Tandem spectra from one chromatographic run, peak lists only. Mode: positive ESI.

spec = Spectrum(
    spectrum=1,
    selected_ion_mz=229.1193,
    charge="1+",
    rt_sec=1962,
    mzs=np.array([81.0354, 83.0292, 111.0173, 135.1676, 146.1189, 147.0718, 149.0038, 154.8802, 157.0874, 160.9638, 169.9057, 171.0981, 173.0956, 186.0670, 187.1868, 187.9726, 189.0960, 196.1970, 199.8092, 201.0867, 201.9883, 211.0950]),
    intensities=np.array([154, 70, 66, 140, 49, 61, 251, 340, 144, 213, 66, 75, 195, 121, 815, 712, 447, 62, 155, 314, 999, 177])
)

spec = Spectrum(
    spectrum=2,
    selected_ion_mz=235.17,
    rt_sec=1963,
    mzs=np.array([93.9544, 96.9525, 118.9419, 126.1221, 132.9787, 164.0012, 176.0363, 179.1039, 189.0664, 190.0459, 192.1156, 193.0516, 194.1977, 194.9055, 204.1587, 205.9453, 207.1493, 217.1071, 218.1037]),
    intensities=np.array([17, 14, 34, 19, 24, 38, 32, 999, 30, 36, 26, 42, 50, 25, 31, 17, 85, 128, 96])
)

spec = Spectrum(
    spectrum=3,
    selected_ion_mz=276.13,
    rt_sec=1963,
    mzs=np.array([111.0339, 112.1155, 113.0836, 125.8401, 139.1619, 151.9489, 192.1470, 203.1553, 204.1399, 207.0503, 217.7894, 220.1938, 223.1596, 230.2852, 231.9529, 233.0925, 238.0000, 248.1178, 249.1004, 258.2273, 259.2177, 261.1147]),
    intensities=np.array([64, 30, 72, 81, 133, 92, 168, 72, 157, 52, 57, 138, 95, 235, 69, 27, 20, 115, 89, 999, 118, 84])
)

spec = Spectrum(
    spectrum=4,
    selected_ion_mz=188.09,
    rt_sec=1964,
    mzs=np.array([80.9957, 83.1052, 104.9248, 106.1230, 109.9589, 125.8356, 129.0000, 134.0000, 142.1175, 146.0444, 147.0215, 148.0759, 153.1667, 156.0833, 160.0611, 161.0840, 170.1714, 171.0490, 173.1793]),
    intensities=np.array([70, 35, 86, 120, 58, 136, 10, 12, 53, 126, 518, 428, 14, 11, 481, 999, 304, 412, 249])
)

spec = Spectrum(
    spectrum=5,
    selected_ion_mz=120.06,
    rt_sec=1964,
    mzs=np.array([53.9226, 66.0000, 66.9452, 68.0196, 78.9200, 91.9432, 92.8659, 93.8793, 104.9754]),
    intensities=np.array([602, 11, 64, 96, 170, 64, 999, 24, 42])
)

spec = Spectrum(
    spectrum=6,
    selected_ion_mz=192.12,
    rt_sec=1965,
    mzs=np.array([59.9203, 83.0362, 84.9933, 98.9819, 109.9370, 110.9014, 132.9563, 134.0511, 135.1243, 136.0986, 136.9947, 148.0867, 148.9621, 150.1395, 150.9782, 152.1677, 157.2029, 160.1284, 164.1123, 165.0036, 174.9851, 176.9667]),
    intensities=np.array([163, 20, 44, 35, 999, 114, 110, 21, 20, 124, 27, 22, 326, 277, 781, 130, 37, 23, 264, 496, 389, 75])
)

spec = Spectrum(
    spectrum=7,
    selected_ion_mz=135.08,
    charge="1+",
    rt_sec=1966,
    mzs=np.array([66.9230, 68.0688, 79.0477, 81.9722, 92.9447, 93.9151, 95.0758, 107.0096, 108.0616, 116.9936, 117.9508, 119.0638, 119.9147]),
    intensities=np.array([37, 26, 28, 70, 113, 470, 14, 357, 508, 42, 70, 80, 999])
)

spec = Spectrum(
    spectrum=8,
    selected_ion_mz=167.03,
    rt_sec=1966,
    mzs=np.array([82.9461, 84.8848, 94.9500, 97.1364, 99.0137, 109.0239, 111.0877, 112.0437, 120.9215, 124.0480, 125.0730, 126.0623, 133.1004, 134.9155, 136.9581, 137.9843, 139.1662, 148.9203, 150.0075]),
    intensities=np.array([20, 13, 28, 24, 37, 48, 98, 13, 52, 52, 99, 84, 54, 35, 11, 31, 163, 999, 304])
)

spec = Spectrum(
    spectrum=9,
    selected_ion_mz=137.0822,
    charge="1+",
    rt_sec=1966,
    mzs=np.array([80.9183, 82.0764, 86.0042, 94.9079, 95.9443, 96.9542, 110.0286, 110.9947, 119.9344, 120.9568, 123.0839]),
    intensities=np.array([23, 23, 27, 460, 999, 357, 276, 285, 129, 278, 24])
)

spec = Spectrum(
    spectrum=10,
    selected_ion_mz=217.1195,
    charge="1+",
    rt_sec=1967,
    mzs=np.array([85.0079, 109.9449, 122.9753, 123.9179, 132.8840, 134.9910, 145.1679, 148.0704, 149.0322, 157.9837, 161.0317, 164.1666, 173.0807, 175.0397, 176.0343, 176.9989, 189.0400, 190.0347, 199.2162, 200.0258, 201.1594, 202.2224]),
    intensities=np.array([23, 22, 22, 18, 92, 64, 18, 27, 25, 68, 59, 22, 37, 999, 296, 77, 129, 74, 109, 128, 23, 85])
)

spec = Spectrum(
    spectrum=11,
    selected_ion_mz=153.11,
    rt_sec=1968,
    mzs=np.array([69.9026, 72.0049, 84.8988, 94.9286, 96.9315, 107.0246, 109.0329, 109.8726, 111.0580, 111.9900, 124.1276, 124.9411, 126.0739, 134.9399, 136.0249, 137.8631]),
    intensities=np.array([24, 26, 47, 19, 36, 50, 80, 267, 372, 999, 191, 320, 269, 367, 292, 14])
)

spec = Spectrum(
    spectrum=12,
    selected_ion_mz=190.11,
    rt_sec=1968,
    mzs=np.array([80.8725, 106.8632, 107.8833, 109.0060, 110.0529, 110.9169, 121.8879, 133.9568, 135.0192, 137.0804, 146.0951, 147.0721, 148.0547, 149.1128, 149.9940, 161.0319, 162.0874, 163.0216, 172.1096, 173.0174, 175.1951, 181.0780]),
    intensities=np.array([63, 24, 44, 372, 76, 132, 81, 105, 40, 109, 44, 88, 304, 999, 420, 112, 111, 821, 41, 524, 61, 37])
)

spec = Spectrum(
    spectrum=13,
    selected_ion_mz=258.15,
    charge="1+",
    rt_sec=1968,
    mzs=np.array([108.9667, 123.1206, 124.9759, 137.0621, 164.0391, 174.0520, 176.1453, 184.1550, 187.1459, 191.2439, 200.1577, 201.1504, 202.2214, 203.0332, 214.9894, 217.0426, 218.1920, 230.1616, 230.9972, 240.2130, 241.1544, 243.9798]),
    intensities=np.array([233, 126, 197, 168, 170, 383, 342, 177, 347, 122, 113, 133, 374, 524, 769, 669, 728, 697, 417, 621, 999, 211])
)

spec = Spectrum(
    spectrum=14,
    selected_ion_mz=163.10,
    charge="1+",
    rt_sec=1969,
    mzs=np.array([78.9543, 81.0432, 92.9599, 93.9582, 95.1328, 107.0312, 109.9662, 117.0943, 118.9156, 120.9896, 122.0660, 123.0643, 135.0935, 136.0713, 148.0999]),
    intensities=np.array([114, 235, 66, 190, 130, 470, 116, 81, 163, 999, 495, 398, 714, 926, 207])
)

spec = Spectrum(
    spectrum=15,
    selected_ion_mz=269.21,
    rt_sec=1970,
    mzs=np.array([83.0007, 111.1507, 125.0220, 129.1492, 160.8945, 167.1818, 173.1867, 197.1184, 199.1668, 200.8759, 210.9802, 212.0164, 213.0717, 223.0843, 224.0019, 226.2175, 228.0668, 229.2600, 239.0072, 240.1074, 242.0750, 251.1050]),
    intensities=np.array([68, 84, 67, 36, 120, 59, 46, 32, 57, 55, 39, 388, 999, 68, 37, 81, 120, 294, 48, 167, 85, 244])
)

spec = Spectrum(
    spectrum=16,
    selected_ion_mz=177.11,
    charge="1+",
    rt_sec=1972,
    mzs=np.array([82.0154, 82.9047, 95.0140, 95.8931, 106.9885, 109.0349, 110.0750, 119.8914, 121.1238, 123.1339, 124.0037, 128.0418, 134.0621, 135.0274, 135.9409, 137.1055, 148.1403, 148.9723, 149.9104, 159.0999, 160.0444, 162.0423]),
    intensities=np.array([171, 284, 91, 51, 53, 69, 59, 70, 187, 20, 91, 13, 41, 440, 999, 433, 62, 340, 426, 355, 214, 40])
)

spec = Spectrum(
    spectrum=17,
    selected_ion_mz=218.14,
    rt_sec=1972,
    mzs=np.array([97.1334, 124.1025, 134.0588, 134.9847, 136.0713, 138.1239, 147.1930, 159.0603, 160.1532, 162.0449, 163.1281, 165.0302, 174.0343, 175.0770, 176.0724, 177.1334, 188.9667, 190.1401, 190.9900, 200.1632, 201.1415, 203.1465]),
    intensities=np.array([77, 158, 83, 241, 596, 74, 155, 280, 102, 161, 257, 162, 159, 402, 875, 999, 151, 760, 561, 211, 701, 601])
)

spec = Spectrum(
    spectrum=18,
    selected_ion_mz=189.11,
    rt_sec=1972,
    mzs=np.array([70.9587, 105.0000, 107.9763, 110.0225, 119.0849, 129.9937, 134.0915, 135.0915, 136.0638, 143.8985, 145.1758, 145.9109, 147.0853, 148.0231, 149.0798, 156.2036, 160.1163, 161.1736, 162.0867, 171.1000, 172.1321, 174.1618]),
    intensities=np.array([76, 21, 158, 154, 121, 117, 59, 184, 160, 167, 294, 100, 696, 762, 426, 34, 257, 999, 428, 463, 172, 257])
)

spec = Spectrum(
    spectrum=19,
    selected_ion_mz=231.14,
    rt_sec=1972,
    mzs=np.array([101.1231, 118.9842, 120.9571, 133.0498, 146.9984, 149.1621, 152.0855, 163.9140, 170.0231, 170.9888, 172.0381, 172.8717, 175.0455, 185.1786, 188.1133, 189.1660, 190.0326, 201.1939, 202.9897, 204.1683, 213.0203, 214.0013]),
    intensities=np.array([59, 113, 217, 159, 57, 136, 92, 105, 50, 201, 48, 53, 138, 223, 113, 280, 555, 59, 999, 209, 824, 487])
)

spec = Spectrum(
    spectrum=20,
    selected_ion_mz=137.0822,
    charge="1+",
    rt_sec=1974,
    mzs=np.array([94.9403, 95.9330, 96.9789, 109.0449, 109.9984, 119.9168]),
    intensities=np.array([999, 21, 20, 28, 180, 163])
)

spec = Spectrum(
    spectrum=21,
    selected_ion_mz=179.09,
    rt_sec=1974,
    mzs=np.array([81.0981, 95.0382, 109.0806, 111.0253, 120.9636, 123.0840, 125.0358, 133.0257, 134.9929, 136.0246, 137.0217, 138.0942, 139.1083, 150.0133, 151.0076, 151.8264, 160.9548, 162.1205, 164.2041]),
    intensities=np.array([13, 10, 17, 22, 29, 67, 12, 27, 64, 60, 999, 89, 34, 14, 117, 20, 306, 33, 12])
)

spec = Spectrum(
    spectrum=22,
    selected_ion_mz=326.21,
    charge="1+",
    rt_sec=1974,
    mzs=np.array([112.0291, 120.9138, 151.1416, 187.0797, 213.9529, 217.2725, 241.1250, 243.1930, 259.1293, 268.2586, 269.1068, 270.1889, 282.9495, 285.1086, 290.9601, 308.3744, 309.2343]),
    intensities=np.array([11, 22, 35, 14, 18, 74, 15, 10, 29, 30, 384, 999, 23, 50, 13, 31, 44])
)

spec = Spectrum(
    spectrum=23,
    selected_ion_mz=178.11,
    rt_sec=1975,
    mzs=np.array([81.9167, 83.9167, 94.8811, 96.9979, 107.0045, 107.9876, 109.0154, 111.0078, 119.9515, 121.9818, 125.1419, 132.0734, 135.0089, 136.0378, 137.0440, 138.0417, 149.1472, 149.9583, 151.0693, 161.0952]),
    intensities=np.array([11, 11, 99, 56, 62, 112, 29, 50, 32, 60, 61, 83, 218, 970, 999, 154, 164, 176, 96, 345])
)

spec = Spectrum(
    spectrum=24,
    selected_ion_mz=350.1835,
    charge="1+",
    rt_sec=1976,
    mzs=np.array([109.9521, 159.8804, 176.0740, 214.0087, 216.8493, 218.8647, 241.1526, 250.7439, 252.1536, 262.1660, 266.2444, 270.9370, 280.2427, 291.1626, 293.1940, 295.2342, 305.1133, 307.2794, 308.2734, 309.2173, 323.2249, 334.2337]),
    intensities=np.array([67, 72, 81, 177, 147, 113, 999, 72, 79, 103, 57, 209, 67, 100, 59, 69, 56, 201, 98, 56, 195, 232])
)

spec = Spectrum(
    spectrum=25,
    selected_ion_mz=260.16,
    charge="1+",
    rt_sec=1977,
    mzs=np.array([110.0765, 135.9579, 145.8844, 150.0352, 151.1293, 174.1481, 176.1395, 177.0922, 177.9686, 200.9333, 202.2230, 203.0502, 204.1910, 214.0001, 216.1670, 217.0948, 218.1273, 219.2088, 232.0704, 232.9769, 241.9411, 243.1197]),
    intensities=np.array([146, 153, 149, 153, 797, 133, 183, 193, 301, 412, 273, 418, 407, 404, 129, 579, 999, 573, 191, 131, 440, 849])
)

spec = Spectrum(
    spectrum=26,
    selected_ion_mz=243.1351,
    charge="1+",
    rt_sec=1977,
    mzs=np.array([135.0490, 137.0136, 137.8749, 149.0519, 160.0945, 160.9445, 175.0139, 176.9418, 187.1615, 197.0401, 199.1053, 199.9257, 201.0341, 202.1520, 203.1732, 214.1365, 215.1014, 215.9049, 225.1879, 226.0932, 228.0042, 243.1369]),
    intensities=np.array([63, 67, 50, 216, 48, 69, 222, 76, 111, 56, 108, 52, 309, 500, 242, 74, 139, 212, 156, 148, 38, 999])
)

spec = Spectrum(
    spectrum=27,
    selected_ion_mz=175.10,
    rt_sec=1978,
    mzs=np.array([83.0674, 105.0122, 106.9039, 118.9121, 122.0186, 129.0591, 131.1321, 132.0356, 133.0133, 133.9838, 135.0609, 147.0066, 147.9557, 149.0974, 157.9881, 159.9999]),
    intensities=np.array([26, 20, 143, 52, 66, 22, 51, 19, 158, 999, 326, 209, 633, 48, 271, 105])
)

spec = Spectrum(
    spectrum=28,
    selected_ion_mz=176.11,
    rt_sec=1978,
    mzs=np.array([81.8683, 93.9732, 95.0181, 96.1044, 107.9769, 120.0886, 122.1612, 124.0713, 131.0400, 132.0652, 133.0842, 134.0248, 135.0533, 136.1072, 144.1005, 147.0658, 147.9539, 149.0694, 159.0624, 160.0598, 161.0767]),
    intensities=np.array([999, 32, 67, 39, 30, 55, 10, 12, 12, 14, 18, 251, 434, 175, 17, 35, 116, 209, 110, 21, 213])
)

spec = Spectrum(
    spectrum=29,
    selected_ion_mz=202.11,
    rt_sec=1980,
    mzs=np.array([90.8592, 107.8707, 118.9163, 123.1218, 133.9472, 146.9482, 149.1390, 157.1229, 158.1739, 159.0858, 160.0844, 161.0329, 162.1794, 170.8784, 172.0941, 174.0808, 174.9943, 184.0453, 185.2105, 187.0028]),
    intensities=np.array([23, 24, 24, 27, 51, 32, 13, 12, 71, 72, 196, 999, 259, 41, 23, 185, 566, 24, 126, 217])
)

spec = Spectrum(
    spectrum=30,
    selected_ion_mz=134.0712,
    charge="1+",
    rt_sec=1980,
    mzs=np.array([67.0269, 92.0325, 92.9540, 94.1137, 106.0590, 107.0944, 108.0584, 117.1039]),
    intensities=np.array([32, 85, 999, 33, 183, 883, 141, 63])
)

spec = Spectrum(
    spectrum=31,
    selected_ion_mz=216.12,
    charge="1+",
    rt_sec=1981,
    mzs=np.array([82.9546, 88.9536, 95.1200, 107.0255, 120.1201, 127.8637, 133.8693, 146.0833, 147.9868, 149.1153, 156.9758, 158.0528, 159.1472, 161.2105, 173.0059, 174.0172, 174.9853, 175.9613, 187.0796, 188.1072, 189.1035, 199.1474]),
    intensities=np.array([21, 46, 24, 36, 27, 75, 55, 13, 264, 56, 127, 39, 78, 39, 208, 325, 999, 151, 150, 328, 495, 514])
)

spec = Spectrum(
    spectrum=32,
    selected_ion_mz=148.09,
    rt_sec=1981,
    mzs=np.array([79.9316, 94.0738, 104.0711, 106.9784, 112.8799, 119.1449, 119.9421, 121.0125, 131.1005, 133.1485, 145.9977]),
    intensities=np.array([136, 114, 86, 999, 202, 37, 206, 648, 91, 66, 86])
)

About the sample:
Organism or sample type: Spheciospongia vesparium
MS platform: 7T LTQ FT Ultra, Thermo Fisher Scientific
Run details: method: reverse phase LC, positive ESI, FT-ICR; setting: near-shore hard bottom reef; treatment: inhalant reef water; material: seawater dissolved organic matter extract
Title: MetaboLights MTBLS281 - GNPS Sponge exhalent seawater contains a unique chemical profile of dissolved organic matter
